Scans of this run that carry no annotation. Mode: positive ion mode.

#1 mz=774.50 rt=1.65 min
203.050 83
219.025 31
256.819 43
372.734 29
374.731 34
428.697 31
430.694 67
432.690 56
434.688 42
486.658 31
488.652 75
544.625 29
546.612 70
548.609 93
550.605 60
552.599 46
564.581 47
604.570 62
606.568 100
608.565 85
610.564 48
620.550 37
622.540 42
624.535 38
662.526 52
664.524 84
666.524 86
668.521 66
678.491 30
680.496 45
682.497 50
720.493 35
722.482 66
724.482 66
726.478 47
738.462 37

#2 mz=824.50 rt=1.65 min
203.053 100
219.027 33
280.091 29
383.117 35
430.691 29
432.690 35
488.652 36
492.654 26
546.612 32
548.607 42
604.572 30
606.564 44
624.534 29
664.526 54
666.522 64
668.523 53
670.515 27
722.487 34
724.481 44
726.472 27
778.450 47
780.444 83
782.439 85
784.439 65
786.437 34
796.423 33
800.413 45
802.414 67
803.589 25
804.463 38
805.576 29
806.453 27
812.402 39
816.372 34
820.583 29
822.562 25

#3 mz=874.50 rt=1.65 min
191.039 26
203.051 100
219.027 38
383.113 56
546.617 29
622.546 26
664.532 34
666.529 28
668.518 27
682.497 33
684.498 26
692.624 26
694.604 25
702.653 26
740.451 25
742.450 29
745.625 28
778.443 32
780.442 70
782.436 78
784.433 65
796.419 38
798.416 36
800.421 41
821.546 26
851.540 29
851.735 28
853.543 26
856.685 27
857.528 32
861.544 30
862.533 26
863.539 25
865.542 25
869.541 28
871.589 31

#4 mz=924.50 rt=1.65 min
203.051 75
219.026 41
383.112 65
606.556 31
666.529 29
668.523 34
684.508 31
740.473 34
748.607 31
757.614 28
774.615 36
778.449 28
780.441 51
782.440 69
784.434 65
786.439 76
788.629 35
790.453 48
796.425 100
798.422 97
800.419 70
802.418 57
806.445 36
810.444 40
812.408 41
814.385 36
816.391 34
861.523 34
864.551 34
866.526 33
878.531 32
904.534 29
910.543 29
914.681 30
918.497 29
922.483 31

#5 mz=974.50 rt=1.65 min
203.049 37
219.022 18
664.525 23
666.518 29
771.659 18
778.455 45
780.445 91
782.435 100
784.429 88
786.426 59
788.433 31
790.455 20
792.456 22
794.421 25
796.415 54
798.410 70
800.407 65
802.403 32
804.402 20
804.622 18
806.446 20
812.391 24
814.390 20
861.538 28
863.548 18
871.532 22
954.322 29
956.316 37
957.010 17
958.317 36
958.548 22
960.309 29
962.287 20
964.580 22
968.534 17
972.298 29

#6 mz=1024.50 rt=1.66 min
191.040 15
203.053 28
383.118 17
666.524 14
778.443 38
780.447 82
782.442 100
784.443 61
786.430 48
788.457 21
794.423 37
796.417 63
798.413 57
800.417 52
802.405 24
808.546 14
814.398 32
816.397 13
820.678 14
863.547 13
875.536 16
887.562 13
892.531 19
982.425 13
984.452 13
1000.611 12
1001.547 17
1006.576 13
1012.283 23
1014.296 28
1016.286 20
1016.489 19
1018.270 18
1020.260 18
1020.439 14
1022.250 18

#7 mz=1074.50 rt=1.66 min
203.050 47
219.025 31
383.116 38
778.443 44
780.449 87
782.431 100
784.437 54
786.427 48
796.418 48
798.424 58
800.401 36
806.458 40
861.536 35
865.544 33
879.503 30
893.502 32
908.534 63
956.325 42
958.298 33
960.307 30
970.303 31
1015.466 32
1018.469 31
1051.637 34
1052.372 31
1053.390 32
1054.491 34
1059.427 38
1060.431 42
1064.406 42
1065.500 34
1066.391 40
1067.433 56
1068.402 65
1068.516 37
1070.565 31

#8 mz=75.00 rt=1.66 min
55.053 6
56.048 6
57.057 3
58.064 41
59.059 67
59.863 3
60.043 100
61.041 21
69.041 2
70.064 8
72.079 6

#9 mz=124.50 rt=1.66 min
53.038 4
55.053 36
56.049 16
57.056 11
58.064 100
59.071 31
60.043 54
60.080 6
61.039 8
65.038 4
68.048 4
70.064 98
71.067 7
72.080 62
73.064 4
73.082 4
79.053 3
80.947 17
82.026 11
82.064 3
82.944 6
83.058 5
84.044 12
84.080 35
85.080 6
86.068 4
90.054 8
90.976 5
91.052 3
102.054 5
104.106 13
114.065 27
116.069 17
117.065 4
118.085 88
119.088 10

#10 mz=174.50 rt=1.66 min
57.033 6
58.066 10
59.061 23
60.052 4
60.080 19
70.065 30
72.080 5
80.947 30
82.944 11
84.044 9
84.080 15
85.028 32
90.976 9
100.075 19
102.091 11
103.038 27
110.070 6
116.069 7
118.086 70
119.088 6
130.051 7
130.086 13
143.118 20
145.049 5
149.022 4
152.032 4
157.097 20
158.097 4
160.033 4
160.096 17
162.053 9
162.112 100
163.058 7
163.116 14
166.084 5
171.076 11

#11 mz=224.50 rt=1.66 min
58.065 2
70.065 3
80.948 24
82.944 9
84.081 2
85.028 2
90.977 13
96.922 5
98.919 3
114.066 3
118.087 2
129.071 3
132.988 2
134.020 2
144.102 100
145.105 11
149.023 6
157.096 3
158.965 6
160.035 2
162.051 14
164.924 2
174.015 4
177.130 3
187.059 16
188.103 2
191.041 6
203.053 72
204.057 12
204.123 3
205.061 3
205.158 9
210.124 3
211.157 2
219.178 4
220.182 3

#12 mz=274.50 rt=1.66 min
80.948 100
82.945 30
90.977 17
96.922 16
104.993 12
134.019 6
135.002 8
138.055 8
138.906 12
140.903 9
144.101 6
149.023 90
150.023 12
154.968 11
158.964 15
160.034 23
162.050 72
164.922 5
165.013 13
174.014 8
191.039 5
196.864 8
198.862 7
203.052 95
204.055 11
205.080 8
206.892 9
208.890 5
214.005 8
216.922 20
218.919 6
221.020 8
225.033 14
226.949 12
232.101 5
258.108 9

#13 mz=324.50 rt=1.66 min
80.947 48
82.944 19
90.976 9
96.919 9
132.986 6
134.017 6
136.047 6
138.905 9
140.903 8
150.994 4
154.968 8
158.963 7
160.032 15
162.049 47
164.026 4
164.918 6
174.013 4
187.056 13
191.039 19
191.075 5
194.961 4
196.864 8
198.861 8
200.858 4
203.051 100
204.054 7
206.893 10
208.891 6
216.922 22
218.918 9
254.823 4
256.818 7
277.962 4
280.091 5
280.962 5
301.135 8

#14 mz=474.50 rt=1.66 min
80.946 44
96.919 20
158.964 17
160.033 31
162.049 86
191.041 32
196.865 39
198.862 51
203.052 28
206.892 30
207.028 17
208.891 21
216.921 100
218.920 37
221.083 19
226.950 56
232.897 22
254.822 57
256.819 78
258.817 28
277.965 22
280.090 22
312.781 22
314.779 39
316.775 28
335.915 18
337.921 22
338.918 23
341.016 38
342.020 24
352.894 17
369.122 20
372.739 18
429.088 22
445.114 43
446.118 23

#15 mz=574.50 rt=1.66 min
80.946 28
96.920 27
160.033 32
162.048 100
178.024 21
191.039 56
196.863 41
198.861 44
203.051 39
206.892 40
208.891 24
216.922 93
218.919 36
226.950 49
232.895 25
254.823 65
256.819 94
258.817 60
264.851 22
266.850 23
270.794 32
272.794 21
280.088 35
335.926 34
337.918 23
338.918 50
342.060 25
370.742 21
372.738 44
374.734 33
376.731 24
382.765 27
390.804 23
402.825 21
432.689 23
440.723 22

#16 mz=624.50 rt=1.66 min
160.035 29
162.050 72
191.040 43
196.864 33
198.862 34
203.054 65
206.894 23
216.924 69
218.920 26
226.953 36
232.898 33
254.825 73
256.821 100
258.816 48
270.798 24
272.797 28
277.967 24
280.093 33
314.779 27
338.920 34
355.071 42
356.069 21
370.739 26
372.741 44
374.736 34
382.766 20
430.698 60
432.693 54
434.688 23
488.656 28
490.654 32
606.567 22
610.181 70
611.189 31
615.138 26
616.140 21

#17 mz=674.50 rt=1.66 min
160.033 23
162.049 58
191.039 50
196.863 25
198.861 21
203.052 100
216.922 59
218.918 23
219.026 40
226.951 43
232.900 26
254.822 62
256.820 81
258.815 35
277.965 20
280.092 27
287.995 21
314.778 24
335.920 27
365.103 22
370.743 22
372.739 48
374.736 24
392.797 23
400.829 24
402.831 20
410.854 26
430.697 50
432.692 37
453.835 22
486.664 22
488.653 68
490.652 61
500.680 26
548.613 28
663.819 22

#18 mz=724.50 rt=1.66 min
162.050 26
191.040 26
203.053 100
216.923 35
218.926 17
219.027 24
226.951 17
232.895 16
254.824 22
256.821 26
280.093 20
287.998 14
298.026 15
337.919 13
372.739 23
374.737 13
382.766 15
383.114 22
390.800 17
392.799 13
400.829 15
410.857 14
428.702 15
430.696 24
432.692 20
490.657 13
548.608 32
550.606 19
564.581 16
586.722 22
588.740 14
666.522 14
704.639 16
710.586 13
712.675 16
720.714 13

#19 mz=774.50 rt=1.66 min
203.051 78
256.818 41
372.732 52
374.733 27
428.695 42
430.692 66
432.689 67
434.689 35
546.611 68
548.608 80
550.604 91
552.607 32
564.579 34
566.578 28
604.570 77
606.564 100
608.563 88
610.560 49
620.536 32
622.539 37
624.534 42
662.527 58
664.523 89
666.524 63
668.517 69
678.496 31
680.497 51
682.494 47
684.497 27
722.483 64
724.478 61
726.477 47
728.474 30
738.451 40
740.452 38
742.457 45

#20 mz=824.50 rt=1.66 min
191.039 30
203.051 91
216.922 28
219.024 30
383.111 34
430.692 29
432.692 30
488.653 32
546.609 31
548.602 48
550.598 31
604.564 31
606.565 37
608.574 26
610.560 26
629.703 24
662.523 56
664.519 72
666.512 67
668.515 52
698.462 28
700.459 25
722.480 42
724.478 41
726.466 43
778.446 53
780.436 88
782.427 100
784.425 72
788.419 25
800.410 48
802.401 69
808.447 27
812.397 35
814.378 52
816.368 40

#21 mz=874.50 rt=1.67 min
203.051 100
219.022 26
383.113 31
432.696 21
448.673 21
508.619 24
548.604 28
564.589 21
566.578 21
678.508 24
680.500 26
682.495 45
684.495 23
738.454 31
740.452 31
778.451 44
780.437 67
781.737 24
782.434 89
784.441 66
786.429 32
794.436 30
796.424 57
798.418 53
800.411 51
802.414 31
804.458 28
807.586 30
853.563 36
854.619 24
859.538 23
861.540 33
863.542 40
865.502 22
867.529 22
869.568 25

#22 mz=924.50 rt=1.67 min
203.052 56
219.029 29
280.096 24
383.114 27
550.611 23
622.551 26
680.507 24
747.642 30
750.623 25
757.650 26
778.442 27
780.447 40
782.436 57
784.440 70
786.438 63
790.465 33
794.437 25
796.429 100
798.419 82
800.412 59
802.422 41
814.402 32
861.568 25
864.521 23
866.550 24
868.582 26
901.615 29
906.709 25
910.581 36
910.709 26
912.596 33
915.630 24
916.594 27
917.648 43
919.539 24
922.019 27

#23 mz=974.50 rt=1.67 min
203.054 31
548.615 18
550.613 14
606.570 19
608.574 16
664.526 29
666.521 25
668.516 21
778.445 47
780.441 73
782.439 100
784.436 77
786.439 51
788.445 25
792.463 20
794.434 30
796.420 63
798.416 64
800.408 39
802.402 34
804.415 15
808.544 17
812.409 19
814.393 17
861.544 14
863.541 20
952.330 16
954.320 24
955.604 16
956.315 35
957.596 19
958.317 31
960.314 23
969.607 15
970.302 17
972.318 17

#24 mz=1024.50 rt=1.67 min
203.050 36
219.025 18
383.108 16
778.444 59
780.432 100
782.433 92
784.431 78
786.434 58
792.420 18
794.428 43
796.419 80
798.419 81
800.413 44
802.396 40
804.394 24
812.405 21
814.397 18
819.620 19
859.544 19
873.565 17
886.538 22
888.515 24
890.542 24
892.530 25
894.544 17
922.522 21
980.470 18
982.443 28
1000.491 16
1001.588 16
1006.451 17
1007.598 21
1010.637 16
1012.268 20
1014.267 29
1020.301 18

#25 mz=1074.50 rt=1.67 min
203.052 98
219.026 45
383.109 36
778.442 39
780.444 95
782.442 100
784.430 77
786.441 49
794.440 41
796.421 66
798.445 37
800.398 66
820.572 37
857.547 43
858.614 38
863.532 60
877.531 56
888.529 36
956.313 51
958.310 53
960.303 54
962.315 40
970.286 38
1026.357 44
1040.392 37
1054.314 38
1055.404 45
1056.405 36
1059.519 36
1060.362 39
1062.476 40
1064.387 64
1065.498 38
1066.386 46
1066.560 41
1072.533 36

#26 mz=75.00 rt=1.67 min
55.055 8
56.050 6
57.036 3
57.059 6
58.066 38
59.061 64
59.862 2
60.045 100
61.043 23
70.066 8
72.081 7

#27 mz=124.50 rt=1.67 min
53.038 3
55.054 38
56.049 17
57.056 12
58.064 100
59.071 33
60.044 60
60.080 8
61.040 11
65.038 4
70.065 89
71.069 5
72.080 63
73.083 3
80.946 15
82.025 9
82.944 5
83.057 4
84.044 8
84.080 33
85.027 3
85.077 3
86.069 4
87.043 3
90.053 4
90.974 3
91.054 3
98.095 3
102.054 7
104.105 14
114.065 17
115.063 4
116.069 14
117.072 3
118.086 92
119.089 9

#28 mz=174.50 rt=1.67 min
57.034 6
58.065 11
59.061 25
60.080 20
70.065 32
72.080 5
80.947 32
82.945 12
84.080 22
85.028 23
90.977 12
100.075 21
102.091 13
103.038 26
110.072 7
116.072 6
118.086 73
119.088 6
127.040 5
130.048 9
130.087 19
131.083 4
143.118 18
144.110 4
145.049 6
149.024 5
157.096 23
158.102 7
160.035 5
160.097 17
162.052 8
162.113 100
163.060 7
163.114 16
166.083 6
171.077 14

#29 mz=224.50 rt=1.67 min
70.064 3
80.947 25
82.945 11
84.080 2
85.028 3
90.976 16
96.922 4
98.919 2
104.991 2
114.065 3
118.084 3
129.071 2
132.988 3
144.102 100
145.050 2
145.103 10
149.023 6
157.097 4
158.964 4
159.068 2
160.035 4
160.094 2
162.050 18
164.919 3
174.014 2
187.057 13
188.102 2
191.040 4
203.052 74
203.142 2
204.056 14
204.124 3
205.061 3
205.156 8
219.172 3
220.184 3

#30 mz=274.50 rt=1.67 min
80.948 86
82.945 28
90.977 17
96.922 16
104.992 10
134.018 7
135.003 9
138.053 6
138.906 14
140.903 10
149.023 89
150.022 11
154.967 9
158.964 12
160.034 25
162.050 76
164.923 7
165.015 12
174.014 10
191.040 10
196.867 10
198.861 12
203.052 100
204.056 11
205.086 7
206.895 14
208.892 9
214.008 8
216.924 28
218.921 9
221.018 13
222.875 6
225.036 18
226.952 17
232.101 7
258.110 14

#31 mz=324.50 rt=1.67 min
80.946 57
82.943 24
90.976 10
96.920 12
98.917 5
132.986 5
134.017 7
136.046 5
138.904 10
140.901 8
154.967 8
158.962 7
160.032 14
162.048 53
164.921 9
174.011 5
187.055 10
191.038 19
191.075 5
192.035 5
194.960 5
196.863 8
198.861 9
203.051 100
204.055 10
206.891 14
208.889 6
214.003 5
216.919 27
218.918 11
222.869 5
232.100 5
256.821 5
280.091 5
280.961 8
301.135 9

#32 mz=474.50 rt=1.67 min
80.948 46
82.945 17
158.964 22
160.034 31
162.050 100
178.022 15
191.042 32
196.864 46
198.863 36
203.053 17
206.896 22
207.031 19
208.892 14
216.925 93
218.922 34
221.084 17
226.953 39
232.899 17
254.824 44
256.822 66
258.820 24
277.966 19
280.095 17
280.961 20
281.047 17
287.997 17
312.785 16
314.784 32
316.776 17
335.924 20
337.922 15
338.919 18
341.019 25
342.022 20
359.059 14
429.094 18

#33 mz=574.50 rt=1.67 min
80.947 30
96.921 36
158.964 22
160.035 29
162.049 100
178.024 20
191.039 53
196.866 35
198.860 52
203.054 26
206.892 40
208.891 32
216.922 81
218.918 27
222.872 20
226.949 39
232.898 26
254.826 54
256.821 80
258.818 54
264.854 20
266.852 26
277.963 29
280.092 25
298.027 20
335.920 28
337.922 32
338.921 46
342.065 30
372.739 28
374.738 26
382.766 20
384.767 20
392.794 23
432.687 21
450.754 19

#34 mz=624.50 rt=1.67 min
160.034 21
162.050 57
191.040 40
196.864 31
198.863 30
203.052 50
216.923 60
218.921 20
226.953 35
232.897 28
254.823 55
256.822 100
258.817 43
266.851 19
270.801 20
272.797 20
277.966 19
280.092 33
298.025 22
314.782 24
338.917 32
355.071 30
372.737 29
374.734 29
382.767 18
390.798 21
392.796 22
430.695 39
432.696 30
458.821 18
488.656 38
490.652 26
492.650 22
610.180 37
611.187 32
612.181 25

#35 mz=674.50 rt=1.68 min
162.048 58
191.039 54
196.865 30
198.863 31
203.053 100
216.923 76
218.919 27
226.950 41
232.899 37
254.825 58
256.820 93
258.814 45
277.966 23
280.093 35
298.024 28
314.782 23
335.915 28
337.924 23
352.904 24
370.740 30
372.736 37
374.739 33
402.822 30
410.853 28
430.699 31
432.694 35
486.658 31
488.657 57
492.650 33
511.804 24
538.796 24
546.618 23
548.606 24
550.604 26
652.722 23
654.726 27

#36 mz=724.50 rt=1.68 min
162.051 15
191.042 11
203.052 100
216.922 24
218.923 12
219.026 21
226.949 12
232.894 10
254.822 13
256.822 19
258.817 11
280.091 11
370.737 10
372.737 17
374.737 13
382.764 9
383.117 18
392.796 10
400.826 13
428.699 10
430.697 11
432.688 20
434.688 10
458.791 9
470.809 9
490.653 13
542.777 10
546.610 9
548.608 24
550.612 14
552.602 9
564.589 11
566.571 10
586.727 9
662.752 9
712.674 9

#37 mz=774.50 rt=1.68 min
203.052 95
219.025 33
254.821 31
256.818 35
372.738 43
383.115 31
428.698 28
430.694 79
432.688 62
434.691 34
486.654 29
490.652 79
546.611 73
548.610 80
550.604 56
562.577 45
564.585 31
604.566 64
606.567 100
608.562 79
610.561 39
620.541 31
622.542 37
624.528 45
662.534 53
664.525 89
666.528 77
668.523 49
678.509 39
680.498 39
682.499 40
720.493 34
722.476 44
724.481 49
726.482 41
740.454 29

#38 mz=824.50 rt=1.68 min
203.052 100
216.922 20
219.026 28
372.733 25
374.735 23
383.116 32
430.692 27
432.692 37
488.652 23
548.608 47
606.572 35
608.567 36
624.546 20
629.709 21
662.535 27
664.530 49
666.527 48
668.521 25
670.694 19
720.490 21
722.489 36
724.485 27
726.482 23
778.437 33
780.443 45
782.438 58
784.454 28
786.443 22
800.416 38
802.416 33
805.595 25
810.430 23
812.394 21
814.506 22
816.387 21
818.380 22

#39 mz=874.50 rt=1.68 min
191.039 25
203.052 100
219.029 39
383.115 48
566.584 26
624.536 25
664.538 33
666.531 40
674.560 26
678.509 38
680.504 39
682.489 32
690.539 27
692.616 38
738.457 28
740.459 34
742.451 31
778.452 45
780.450 79
782.434 96
784.435 64
794.430 49
796.405 32
798.426 39
800.413 51
817.579 34
851.669 27
854.586 31
855.534 37
857.532 25
859.552 41
861.548 50
863.554 42
864.550 32
867.528 33
868.683 36

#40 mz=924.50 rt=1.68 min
203.053 65
219.026 30
280.094 36
383.116 27
622.543 25
680.513 28
684.563 27
722.496 27
724.493 27
750.614 26
780.450 41
782.450 44
784.445 89
786.428 49
788.451 27
790.461 33
792.462 42
794.441 38
796.422 99
798.421 100
800.419 62
802.426 63
802.487 28
803.576 25
806.446 30
810.428 35
814.404 36
817.553 32
859.551 26
871.560 26
875.525 27
902.567 29
905.653 28
908.589 51
909.603 26
920.746 32

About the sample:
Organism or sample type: Homo sapiens
Acquired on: TripleTOF 5600+
This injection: clinical group: NASH without carcinoma; method: SWATH positive mode; material: serum
Dataset: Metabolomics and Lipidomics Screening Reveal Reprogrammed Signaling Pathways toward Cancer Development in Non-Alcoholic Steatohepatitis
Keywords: NASH, HCC, Cancer, Metabolomics
Accession: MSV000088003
